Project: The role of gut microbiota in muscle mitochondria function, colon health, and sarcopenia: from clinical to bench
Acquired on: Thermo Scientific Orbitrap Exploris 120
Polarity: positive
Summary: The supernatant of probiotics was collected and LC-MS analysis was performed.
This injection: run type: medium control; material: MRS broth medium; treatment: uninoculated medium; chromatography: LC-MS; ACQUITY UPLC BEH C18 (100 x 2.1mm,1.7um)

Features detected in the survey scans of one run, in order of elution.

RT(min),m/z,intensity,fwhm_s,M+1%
0.58,787.9,2.2e6,7,-
0.58,881.3,1.9e6,6,-
0.58,636.9,1.6e6,7,-
0.58,787.2,1.5e6,5,-
0.58,988.0,1.5e6,3,-
0.58,828.5,9.7e5,5,-
0.60,411.2,4.7e6,4,-
0.60,349.2,4.1e6,4,-
0.60,423.3,3.8e6,10,-
0.60,152.1,2.0e6,3,-
0.61,680.4,7.7e6,5,-
0.61,140.1,5.2e6,3,-
0.61,667.4,4.7e6,4,-
0.61,79.6,4.5e6,5,-
0.61,631.4,3.9e6,4,-
0.61,752.5,3.6e6,9,-
0.61,758.8,3.0e6,8,-
0.61,788.5,3.0e6,4,-
0.61,924.3,2.0e6,5,-
0.62,487.3,7.7e6,11,-
0.62,689.5,6.5e6,5,-
0.62,393.2,6.5e6,3,-
0.62,774.5,6.2e6,4,-
0.62,416.3,5.9e6,3,-
0.62,689.9,5.9e6,5,-
0.62,653.9,5.5e6,3,-
0.62,500.3,5.2e6,3,-
0.62,775.0,5.1e6,3,-
0.62,796.5,4.7e6,6,-
0.62,455.2,4.4e6,3,44
0.62,170.1,3.9e6,5,-
0.62,773.5,3.8e6,7,-
0.62,667.9,3.7e6,3,-
0.62,731.5,3.5e6,3,-
0.62,445.3,3.1e6,13,-
0.62,631.9,2.2e6,4,-
0.62,745.5,2.0e6,5,-
0.62,1018.1,1.9e6,8,-
0.62,132.1,1.7e6,14,-
0.62,118.1,1.3e6,6,-
0.63,675.4,7.6e6,6,-
0.63,460.3,6.4e6,3,-
0.63,712.0,6.3e6,5,-
0.63,487.8,3.7e6,14,-
0.63,675.9,3.2e6,3,-
0.63,1031.7,2.4e6,7,-
0.63,467.3,2.2e6,7,-
0.64,776.5,5.9e6,14,-
0.64,775.5,5.0e6,7,-
0.64,544.3,4.7e6,5,-
0.64,754.5,4.6e6,3,-
0.64,117.1,2.4e6,3,-
0.64,489.3,2.2e6,5,-
0.65,734.0,7.1e6,5,-
0.65,698.0,5.5e6,5,-
0.65,499.3,2.8e6,6,-
0.66,719.5,6.9e6,7,-
0.66,557.0,6.7e6,6,-
0.66,504.3,6.5e6,4,-
0.66,557.4,4.0e6,5,-
0.66,89.5,4.0e6,3,-
0.66,211.1,3.8e6,3,-
0.66,459.3,2.3e6,3,-
0.67,819.5,7.3e6,5,77
0.67,228.1,6.6e6,3,-
0.67,588.4,6.0e6,5,-
0.67,541.3,6.0e6,4,-
0.67,742.0,5.9e6,4,-
0.67,818.5,5.4e6,5,-
0.67,798.5,5.2e6,7,-
0.67,720.0,5.0e6,5,-
0.67,497.2,4.2e6,5,-
0.67,862.6,3.9e6,7,-
0.67,799.0,3.2e6,4,-
0.67,543.3,3.0e6,3,-
0.67,840.0,2.6e6,5,-
0.67,581.2,1.7e6,6,-
0.68,548.4,7.5e6,5,-
0.68,741.5,7.3e6,7,-
0.68,94.3,6.8e6,7,-
0.68,840.6,5.6e6,5,-
0.68,137.1,4.8e6,3,-
0.68,841.1,3.6e6,7,-
0.68,820.0,3.2e6,5,-
0.68,625.3,3.2e6,4,-
0.68,262.1,3.2e6,3,-
0.68,261.1,3.1e6,5,-
0.68,821.0,2.9e6,9,-
0.68,852.0,2.2e6,5,-
0.68,837.6,1.7e6,4,-
0.70,91.8,7.8e6,5,-
0.70,632.4,5.4e6,5,-
0.70,863.1,3.5e6,7,-
0.70,263.1,2.4e6,3,-
0.71,572.4,6.5e6,9,-
0.71,96.7,5.2e6,10,-
0.71,764.0,5.0e6,6,-
0.71,841.5,5.0e6,6,-
0.71,842.6,5.0e6,6,-
0.71,843.0,3.2e6,4,-
0.71,863.6,3.1e6,7,-
0.71,807.2,2.4e6,5,-
0.71,1062.4,2.0e6,3,-
0.72,876.6,7.2e6,5,40
0.72,585.3,5.7e6,5,-
0.72,864.6,3.7e6,5,-
0.72,855.6,2.9e6,6,-
0.72,885.1,2.7e6,5,-
0.72,547.3,2.5e6,5,-
0.72,1003.8,1.5e6,5,-
0.72,1091.4,1.4e6,7,-
0.72,241.1,1.3e6,3,-
0.72,276.1,8.4e5,3,-
0.73,620.4,7.3e6,3,-
0.73,899.1,6.1e6,3,-
0.73,877.1,5.5e6,3,51
0.73,898.6,5.5e6,3,68
0.74,676.4,5.3e6,6,36
0.74,664.4,4.5e6,3,-
0.74,251.1,4.3e6,5,-
0.74,72.2,3.5e6,5,-
0.74,669.3,3.2e6,5,-
0.74,906.6,1.5e6,3,-
0.75,822.0,7.1e6,11,-
0.75,800.0,6.7e6,9,-
0.75,242.1,6.7e6,6,-
0.75,858.6,6.2e6,10,-
0.75,636.4,5.9e6,8,-
0.75,629.3,5.2e6,6,-
0.75,99.2,3.4e6,6,-
0.75,713.3,3.1e6,7,-
0.75,822.5,3.1e6,6,-
0.75,800.5,3.0e6,11,-
0.75,769.0,2.8e6,8,-
0.75,225.1,2.7e6,7,-
0.75,578.1,2.5e6,7,-
0.75,843.0,2.1e6,11,-
0.75,585.7,1.6e6,7,-
0.75,1136.3,1.4e6,6,-
0.75,1092.3,1.3e6,7,-
0.75,84.1,1.2e6,5,-
0.76,164.1,7.3e6,5,-
0.76,844.0,4.9e6,15,-
0.76,96.8,3.4e6,7,-
0.76,577.7,2.3e6,11,-
0.76,577.4,2.1e6,3,-
0.76,347.2,2.0e6,3,-
0.77,355.7,3.1e6,5,-
0.77,1048.4,1.0e6,4,-
0.78,346.7,4.4e6,5,-
0.78,600.4,3.8e6,11,-
0.78,77.0,3.4e6,6,-
0.78,303.1,2.2e6,11,-
0.78,859.0,2.2e6,7,-
0.78,412.7,1.2e6,5,-
0.78,1033.0,1.2e6,7,-
0.80,166.1,5.0e6,5,-
0.80,826.0,3.5e6,7,-
0.80,577.0,1.9e6,11,-
0.80,586.1,1.8e6,9,-
0.80,285.1,1.6e6,5,-
0.80,593.1,1.5e6,13,-
0.81,843.5,7.4e6,13,36
0.81,720.4,6.8e6,5,37
0.81,786.0,5.1e6,9,-
0.81,884.6,4.3e6,9,69
0.81,808.0,4.3e6,12,-
0.81,214.1,4.2e6,4,-
0.81,885.1,3.8e6,7,77
0.81,162.1,3.7e6,9,-
0.81,864.1,3.5e6,3,-
0.81,929.1,3.5e6,7,-
0.81,213.1,3.2e6,4,-
0.81,197.1,2.2e6,3,-
0.81,678.4,1.5e6,5,-
0.81,108.1,1.2e6,7,-
0.81,217.1,1.1e6,6,-
0.82,891.6,7.7e6,8,-
0.82,72.5,7.5e6,6,-
0.82,821.5,7.4e6,3,-
0.82,764.5,6.6e6,5,38
0.82,865.6,4.8e6,10,41
0.82,928.6,4.5e6,5,54
0.82,807.5,4.5e6,4,-
0.82,906.6,4.4e6,6,68
0.82,907.1,4.1e6,3,-
0.82,144.1,3.6e6,7,-
0.82,830.0,3.5e6,8,-
0.82,101.6,3.0e6,9,-
0.82,886.6,2.9e6,7,-
0.82,182.1,2.7e6,6,-
0.82,778.0,2.6e6,7,-
0.82,732.5,1.4e6,7,-
0.82,254.1,1.3e6,5,-
0.82,243.1,9.2e5,5,-
0.83,81.8,7.8e6,7,-
0.83,680.4,6.6e6,3,-
0.83,902.1,6.6e6,11,-
0.83,913.6,6.4e6,10,-
0.83,229.1,4.1e6,3,-
